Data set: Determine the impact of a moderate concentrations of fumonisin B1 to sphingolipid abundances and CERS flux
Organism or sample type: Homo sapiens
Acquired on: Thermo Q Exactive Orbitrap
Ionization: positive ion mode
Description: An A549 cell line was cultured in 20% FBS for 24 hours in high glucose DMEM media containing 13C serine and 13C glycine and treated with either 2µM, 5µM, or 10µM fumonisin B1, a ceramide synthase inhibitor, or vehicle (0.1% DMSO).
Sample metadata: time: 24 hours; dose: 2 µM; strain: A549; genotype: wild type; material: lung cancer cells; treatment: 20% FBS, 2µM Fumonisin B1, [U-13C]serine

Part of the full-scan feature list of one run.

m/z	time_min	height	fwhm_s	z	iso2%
461.398	8.28	3.0e5	6	1	-
369.298	8.28	2.4e5	5	1	-
832.638	8.29	2.7e5	5	1	14
331.285	8.29	1.4e6	5	1	-
313.274	8.29	9.8e5	5	1	-
348.312	8.29	5.0e5	5	1	-
586.315	8.30	5.3e5	5	1	-
554.464	8.31	7.7e5	5	1	4
550.388	8.34	7.8e5	6	1	5
436.356	8.34	1.7e5	6	-	-
572.370	8.34	1.5e5	5	1	-
311.295	8.35	3.3e5	9	1	-
788.612	8.36	3.2e5	5	1	10
543.420	8.39	9.3e5	5	1	6
565.401	8.39	2.2e5	5	1	-
636.312	8.39	1.6e5	5	1	-
303.290	8.40	5.0e5	4	1	-
320.317	8.40	2.9e5	5	1	-
327.290	8.40	2.4e5	12	1	-
325.272	8.40	2.3e5	5	1	-
510.438	8.41	5.9e5	5	1	-
393.298	8.42	2.5e5	5	1	-
495.442	8.43	1.6e5	9	1	-
744.585	8.43	3.2e5	5	1	-
538.388	8.44	2.2e5	6	1	-
858.653	8.47	1.5e5	5	1	-
501.372	8.48	3.3e5	5	1	-
360.353	8.48	1.9e5	6	1	-
385.380	8.49	2.4e5	6	1	-
700.559	8.50	3.0e5	5	1	-
466.411	8.51	3.5e5	5	1	-
814.627	8.54	1.9e5	5	1	-
508.377	8.56	5.6e5	7	1	-
459.267	8.57	5.4e5	5	1	-
651.382	8.57	3.4e5	5	1	12
656.532	8.58	3.0e5	5	1	-
498.452	8.59	3.1e5	8	1	-
637.469	8.59	1.8e5	4	2	-
542.413	8.60	5.7e5	6	-	-
623.359	8.60	3.9e5	4	1	32
481.426	8.60	2.4e5	8	1	-
538.388	8.61	6.3e5	5	1	-
439.319	8.61	3.8e5	3	1	-
770.600	8.61	2.6e5	5	1	-
475.413	8.61	1.7e5	12	-	-
506.327	8.62	1.0e6	3	1	-
560.369	8.62	7.6e5	3	1	-
532.375	8.62	6.1e5	4	1	-
581.375	8.62	6.0e5	4	1	-
564.395	8.62	5.7e5	4	-	-
503.408	8.62	5.0e5	7	1	-
635.497	8.62	4.9e5	5	1	17
613.515	8.62	4.8e5	5	1	-
510.393	8.62	4.4e5	5	1	-
517.424	8.62	4.3e5	5	1	-
530.359	8.62	3.9e5	4	1	-
447.382	8.62	2.4e5	7	1	-
607.498	8.62	2.4e5	4	-	-
546.353	8.62	2.4e5	5	-	-
591.533	8.62	2.1e5	4	-	-
371.163	8.62	2.1e5	96	-	-
736.648	8.62	2.1e5	5	1	-
673.364	8.62	2.0e5	4	1	-
422.384	8.62	2.0e5	5	-	-
505.424	8.62	1.9e5	6	1	-
461.397	8.62	1.8e5	6	-	-
731.694	8.62	1.8e5	83	-	-
353.266	8.62	1.8e5	5	-	-
561.450	8.62	1.8e5	7	-	-
357.147	8.62	1.8e5	9	-	-
345.217	8.62	1.5e5	6	-	-
307.261	8.63	6.0e5	4	1	-
497.382	8.63	2.4e5	5	1	-
463.414	8.63	2.1e5	7	1	-
383.284	8.63	2.1e5	7	-	-
667.556	8.63	1.8e5	4	1	-
421.329	8.63	1.7e5	6	1	-
629.479	8.63	1.7e5	6	1	-
541.421	8.63	1.7e5	4	-	-
617.512	8.63	1.7e5	6	1	-
891.770	8.63	1.6e5	4	1	-
628.196	8.64	7.4e5	5	1	28
615.456	8.64	1.6e5	5	2	-
355.070	8.65	2.8e5	5	1	-
369.352	8.66	1.2e6	5	1	-
533.455	8.66	6.9e5	5	1	-
575.465	8.66	5.9e5	6	1	-
360.352	8.66	4.9e5	5	1	-
511.283	8.66	3.2e5	5	1	-
612.506	8.66	2.8e5	5	-	-
589.481	8.66	2.2e5	7	1	-
463.377	8.66	2.0e5	9	-	-
308.143	8.66	2.0e5	4	-	-
457.193	8.66	2.0e5	4	1	-
551.393	8.66	2.0e5	5	-	-
545.336	8.67	1.2e6	5	1	-
407.314	8.67	5.9e5	5	1	-
480.312	8.67	3.1e5	5	1	-
488.312	8.67	2.8e5	5	1	-
393.298	8.67	2.3e5	6	1	-
436.264	8.67	1.9e5	4	1	-
500.366	8.67	1.8e5	5	-	-
603.294	8.67	1.5e5	5	1	-
510.294	8.67	1.5e5	6	-	-
466.330	8.68	7.8e5	5	1	9
726.574	8.69	2.8e5	5	1	-
593.443	8.70	1.6e5	6	2	-
408.309	8.74	5.7e5	5	1	-
439.358	8.74	2.9e5	5	1	-
568.479	8.76	2.1e5	5	1	-
571.430	8.76	1.5e5	5	2	-
682.548	8.77	2.1e5	5	1	-
363.253	8.78	3.7e5	12	1	-
358.368	8.80	5.9e5	6	1	-
549.417	8.82	1.6e5	6	2	-
638.522	8.85	1.9e5	5	1	-
524.453	8.85	1.8e5	4	1	-
340.394	8.87	2.1e5	16	-	-
393.373	8.87	1.9e5	8	1	-
1036.775	8.87	1.6e5	5	1	27
473.283	8.88	1.7e6	5	1	5
490.309	8.88	1.9e5	5	1	-
417.220	8.89	2.7e5	5	1	-
313.274	8.89	1.7e5	6	1	-
992.748	8.91	2.4e5	5	-	-
417.371	8.94	3.3e5	5	1	-
594.495	8.94	2.0e5	4	1	-
993.751	8.94	1.5e5	4	1	-
395.389	8.95	1.2e6	5	1	3
412.415	8.95	6.1e5	5	1	-
408.309	8.98	3.5e5	5	1	-
948.721	8.98	3.2e5	5	1	19
306.277	9.00	1.9e5	5	1	-
327.290	9.00	1.5e5	8	1	-
552.403	9.02	5.7e5	5	1	6
474.314	9.02	2.0e5	5	1	-
463.415	9.03	2.0e5	8	1	-
904.695	9.05	3.9e5	5	1	16
379.319	9.05	2.4e5	5	1	-
355.321	9.05	2.1e5	5	1	-
313.274	9.06	2.2e5	6	1	-
357.300	9.07	2.5e5	5	1	-
379.282	9.07	2.0e5	5	1	-
447.420	9.09	2.8e5	8	-	-
465.431	9.11	4.2e5	8	1	-
482.458	9.11	2.8e5	8	1	-
860.669	9.13	5.0e5	5	1	12
487.413	9.16	1.7e5	9	1	-
489.428	9.17	1.3e6	5	1	5
484.473	9.17	3.9e5	5	1	-
467.446	9.17	3.7e5	6	1	-
503.444	9.17	2.7e5	6	1	-
449.436	9.17	1.8e5	6	1	-
381.298	9.18	1.9e6	5	1	2
359.316	9.18	1.1e6	5	1	-
376.342	9.18	6.0e5	5	1	-
341.305	9.18	9.7e5	5	1	-
310.311	9.18	6.6e5	5	1	-
816.642	9.20	6.3e5	5	1	12
657.236	9.20	2.7e5	5	1	-
905.479	9.20	1.8e5	5	2	-
927.461	9.21	1.8e5	5	2	-
421.329	9.25	3.8e5	5	1	-
327.289	9.25	1.6e5	5	1	-
399.347	9.25	2.4e5	6	1	-
772.616	9.27	6.8e5	5	1	10
559.470	9.29	1.7e5	10	1	-
312.326	9.30	7.1e5	5	1	-
356.316	9.32	1.8e5	5	1	-
702.215	9.34	8.0e5	4	1	42
728.589	9.35	7.5e5	4	1	9
416.374	9.36	1.7e5	6	1	-
423.324	9.39	3.0e5	4	1	-
325.310	9.41	2.1e5	6	1	-
313.321	9.42	1.0e6	5	1	-
342.337	9.42	2.6e5	5	1	-
684.563	9.44	8.2e5	5	1	9
311.295	9.44	4.2e5	5	1	-
536.408	9.44	1.9e5	6	1	-
393.298	9.44	1.6e5	5	1	-
561.486	9.46	2.5e5	7	1	-
328.321	9.46	1.6e5	5	-	-
336.326	9.47	4.5e5	5	1	-
538.424	9.48	2.9e5	5	-	-
540.499	9.50	3.4e5	6	1	-
545.454	9.50	2.9e5	7	-	-
494.361	9.51	9.4e5	5	1	-
523.472	9.51	3.5e5	6	1	-
360.326	9.51	2.8e5	4	-	-
1139.158	9.51	2.3e5	5	-	-
516.343	9.52	2.3e5	6	1	-
575.503	9.52	1.9e5	10	-	-
538.325	9.52	1.9e5	5	-	-
640.536	9.53	7.8e5	5	1	-
441.334	9.53	2.2e5	5	-	-
495.269	9.53	2.2e5	4	-	-
429.240	9.54	1.9e6	5	1	7
436.342	9.54	5.2e5	5	1	-
358.332	9.54	3.6e5	4	-	-
663.454	9.54	2.7e5	6	1	-
383.331	9.54	1.9e5	5	-	-
612.556	9.54	1.5e5	13	-	-
819.517	9.55	1.0e6	4	1	-
538.444	9.55	6.1e5	5	-	-
449.337	9.55	3.1e5	6	1	-
901.520	9.55	2.9e5	4	1	-
408.311	9.55	2.6e5	4	-	-
617.512	9.55	2.2e5	17	-	-
1189.706	9.56	2.5e5	3	-	-
397.147	9.56	2.1e5	9	-	-
399.251	9.58	2.0e5	5	-	-
327.337	9.58	2.0e5	4	-	-
836.594	9.58	1.5e5	10	-	-
710.455	9.59	1.7e5	4	-	-
371.316	9.60	1.4e6	6	1	-
388.342	9.60	3.3e5	6	-	-
393.297	9.60	2.3e5	6	-	-
783.575	9.60	1.9e5	3	1	-
596.510	9.61	5.8e5	5	1	-
730.547	9.64	3.8e5	5	1	-
752.529	9.64	2.0e5	5	1	-
505.462	9.66	2.1e5	6	1	-
1153.174	9.68	2.4e5	5	1	-
595.614	9.69	2.6e5	4	1	-
360.290	9.69	2.5e5	4	1	-
320.292	9.70	6.6e5	5	1	-
609.629	9.70	6.5e5	3	1	12
358.368	9.70	2.9e5	4	1	-
637.661	9.70	1.8e5	4	1	-
631.611	9.70	1.5e5	4	-	-
334.308	9.71	1.8e6	5	1	-
645.627	9.71	4.0e5	3	1	-
407.349	9.71	2.2e5	4	-	-
387.362	9.71	2.0e5	5	1	-
552.484	9.72	4.3e5	5	1	-
369.428	9.75	3.8e5	15	-	-
336.290	9.76	2.6e5	4	-	-
319.263	9.76	1.8e5	5	-	-
749.544	9.77	2.1e5	6	-	-
368.425	9.78	1.4e6	18	-	-
776.297	9.81	1.7e6	7	1	5
798.279	9.82	1.0e6	8	1	-
435.420	9.84	2.0e5	7	1	-
793.324	9.84	1.6e5	7	-	-
508.458	9.85	2.9e5	5	1	-
1167.191	9.85	1.8e5	4	1	-
437.436	9.87	1.6e6	5	1	4
545.282	9.87	7.5e5	7	1	11
540.327	9.87	6.4e5	7	1	8
459.418	9.87	2.7e5	5	1	-
730.255	9.87	2.0e5	6	1	-
350.342	9.87	1.9e5	4	-	-
571.397	9.87	1.9e5	5	-	-
572.401	9.87	1.5e5	7	-	-
454.462	9.88	7.7e5	5	1	-
792.292	9.88	3.9e5	6	1	-
814.275	9.88	3.1e5	5	-	-
815.484	9.88	1.7e5	13	-	-
809.319	9.88	1.6e5	6	1	-
749.544	9.90	4.0e5	5	1	-
766.545	9.90	3.9e5	5	1	14
681.428	9.92	2.6e5	5	1	-
775.285	9.93	1.2e6	15	-	-
705.414	9.93	2.1e5	5	2	-
790.313	9.93	2.1e5	7	-	-
505.462	9.93	2.0e5	9	1	-
698.455	9.93	1.8e5	5	1	-
1365.858	9.93	5.5e5	5	1	33
1387.840	9.93	5.4e5	5	1	25
1382.885	9.93	4.4e5	5	1	35
716.405	9.93	1.8e5	4	2	-
606.450	9.94	2.3e5	6	-	-
460.415	9.95	3.2e5	4	1	-
772.302	9.95	3.0e5	7	-	-
414.358	9.95	2.5e5	6	-	-
425.378	9.95	2.2e5	5	1	-
464.431	9.95	1.7e5	4	-	-
1400.765	9.95	1.6e5	4	1	76
689.895	9.95	1.5e5	5	2	-
776.233	9.96	9.4e5	5	1	43
711.877	9.96	6.1e5	5	2	-
678.904	9.96	1.9e5	5	2	-
700.886	9.97	1.1e6	5	2	-
680.890	9.97	2.7e5	4	2	-
697.877	9.97	1.5e5	3	2	-
529.459	9.99	2.0e5	7	-	-
796.263	10.00	6.6e5	11	1	-
429.373	10.00	4.7e5	7	-	-
524.504	10.00	3.9e5	7	-	-
489.467	10.00	3.8e5	6	1	-
647.512	10.00	2.7e5	5	1	-
303.305	10.00	2.7e5	4	-	-
376.298	10.00	2.6e5	5	-	-
321.315	10.00	1.2e6	5	1	-
697.658	10.00	8.4e5	3	1	11
507.478	10.00	6.5e5	7	1	-
545.491	10.00	2.7e5	6	1	-
491.483	10.00	2.1e5	6	-	-
748.547	10.00	1.8e5	7	-	-
846.828	10.00	1.7e5	3	-	-
530.463	10.00	1.5e5	5	-	-
744.563	10.01	1.2e6	6	1	11
385.346	10.01	2.6e5	5	-	-
1006.663	10.01	2.4e5	4	1	-
1066.544	10.01	1.7e5	5	-	-
774.447	10.01	1.6e5	5	2	-
1175.704	10.02	7.9e5	5	1	46
766.545	10.02	5.4e5	5	1	-
568.530	10.02	2.6e5	5	-	-
1169.717	10.02	1.9e5	5	1	-
547.472	10.02	1.7e5	15	-	-
430.376	10.02	1.6e5	7	-	-
385.274	10.03	1.8e6	7	1	-
1153.722	10.03	1.8e6	4	1	36
531.475	10.03	1.2e6	5	1	6
912.485	10.03	5.8e5	10	-	-
526.520	10.03	4.9e5	5	1	-
509.493	10.03	3.7e5	5	1	-
355.368	10.03	2.9e5	4	-	-
425.339	10.03	2.1e5	5	-	-
1197.685	10.03	2.0e5	3	1	-
906.478	10.03	1.9e5	7	-	-
355.070	10.03	1.8e5	12	-	-
367.336	10.03	1.6e5	5	-	-
1181.207	10.04	1.8e5	5	-	-
427.378	10.05	2.4e5	4	-	-
860.544	10.06	4.5e5	9	-	-
449.360	10.06	3.9e5	4	1	-
748.547	10.06	1.5e5	6	-	-
577.519	10.07	1.8e5	20	-	-
650.476	10.07	1.8e5	4	-	-
1229.738	10.08	2.0e5	5	1	-
844.498	10.09	4.9e5	6	1	16
788.297	10.09	3.3e5	12	-	-
822.516	10.10	1.6e6	5	1	13
817.561	10.10	1.5e6	5	1	12
800.534	10.10	9.2e5	5	1	13
750.565	10.10	1.9e5	5	1	-
969.441	10.10	1.8e5	10	-	-
867.518	10.11	1.9e6	5	1	15
911.482	10.11	9.8e5	10	-	-
831.496	10.11	6.6e5	5	1	21
601.517	10.11	2.0e5	9	1	-
579.535	10.11	1.8e5	6	-	-
824.581	10.11	1.8e5	24	1	-
1756.010	10.11	1.6e5	4	1	-
905.474	10.12	2.6e5	10	-	-
666.619	10.13	2.8e5	63	1	-
861.548	10.13	2.3e5	10	-	-
769.477	10.14	5.0e5	5	1	-
362.339	10.14	1.7e5	4	-	-
541.532	10.14	1.6e5	6	-	-
747.495	10.14	1.2e6	5	1	10
1380.799	10.14	4.0e5	4	1	62
865.500	10.14	3.5e5	9	1	-
1358.817	10.14	3.2e5	5	1	62
825.507	10.14	2.2e5	5	1	-
843.519	10.14	1.9e5	6	1	-
1375.844	10.15	3.8e5	4	1	56
836.544	10.15	2.5e5	12	1	-
841.500	10.15	2.4e5	10	-	-
350.342	10.15	2.2e5	4	-	-
801.507	10.15	1.8e5	5	-	-
441.298	10.17	1.9e5	18	-	-
934.641	10.18	1.7e6	5	1	24
419.316	10.18	8.3e5	19	1	-
673.528	10.18	6.1e5	6	1	12
939.596	10.18	2.8e5	5	1	-
387.289	10.18	2.4e5	13	1	-
955.570	10.18	1.6e5	5	1	-
756.311	10.19	2.9e5	13	-	-
472.113	10.20	1.5e5	6	-	-
1155.738	10.20	1.5e5	5	-	-
539.498	10.21	2.3e5	4	-	-
756.272	10.21	1.9e5	17	1	-
729.544	10.22	1.9e6	4	1	8
756.482	10.22	6.8e5	5	1	12
712.518	10.22	4.6e5	5	1	-
603.534	10.22	2.6e5	14	1	-
328.321	10.23	1.3e6	5	1	-
1195.222	10.23	5.1e5	4	1	-
597.488	10.24	3.5e5	6	1	-
874.545	10.24	2.5e5	6	1	-
776.581	10.25	1.3e6	5	1	12
711.492	10.25	1.8e5	5	1	-
879.500	10.25	1.6e5	6	1	-
887.564	10.26	4.8e5	12	-	-
676.492	10.26	2.8e5	9	1	-
798.564	10.26	2.8e5	9	-	-
851.524	10.27	4.2e5	6	-	-
566.455	10.28	4.8e5	6	1	-
812.545	10.28	3.0e5	10	1	-
785.508	10.28	1.9e5	5	1	-
876.291	10.28	6.1e5	6	1	-
858.281	10.29	7.7e5	8	1	7
427.357	10.29	2.2e5	6	1	-
522.393	10.29	1.7e5	5	-	-
870.538	10.29	1.6e5	8	-	-
891.512	10.30	6.1e5	21	1	17
913.498	10.30	2.2e5	12	-	-
